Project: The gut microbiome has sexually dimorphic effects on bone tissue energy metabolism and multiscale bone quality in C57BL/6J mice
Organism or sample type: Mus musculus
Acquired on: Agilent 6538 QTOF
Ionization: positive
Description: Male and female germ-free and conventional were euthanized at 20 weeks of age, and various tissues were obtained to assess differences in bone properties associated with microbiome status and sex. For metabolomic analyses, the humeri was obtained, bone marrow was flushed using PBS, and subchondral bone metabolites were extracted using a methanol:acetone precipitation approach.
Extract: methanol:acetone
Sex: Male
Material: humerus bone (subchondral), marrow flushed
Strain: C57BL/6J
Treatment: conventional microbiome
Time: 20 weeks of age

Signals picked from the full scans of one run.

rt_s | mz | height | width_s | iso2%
1108 | 124.086 | 2.6e4 | 22 | -
1117 | 131.999 | 2.2e4 | 297 | -
1121 | 109.940 | 1.1e5 | 221 | -
1132 | 104.005 | 3.0e4 | 277 | -
1138 | 122.961 | 9.8e4 | 221 | -
1139 | 113.961 | 1.6e4 | 192 | -
1140 | 112.954 | 1.3e4 | 204 | -
1154 | 124.086 | 1.8e4 | 18 | -
1162 | 124.082 | 1.8e4 | 15 | -
1181 | 124.082 | 1.7e4 | 15 | -
1199 | 124.086 | 1.8e4 | 27 | -
1215 | 124.082 | 1.8e4 | 34 | -
1236 | 124.086 | 1.7e4 | 22 | -
1327 | 107.965 | 4.6e4 | 31 | -
1331 | 124.082 | 1.8e6 | 25 | -
1332 | 138.097 | 2.0e5 | 29 | -
1334 | 152.115 | 2.9e4 | 25 | -
1334 | 166.128 | 2.1e4 | 23 | -
1356 | 284.326 | 1.4e4 | 53 | -
1366 | 137.106 | 1.7e4 | 91 | -
1379 | 216.918 | 2.5e4 | 97 | -
1387 | 137.110 | 1.5e4 | 10 | -
1407 | 362.917 | 1.7e4 | 53 | -
1413 | 137.110 | 1.4e4 | 25 | -
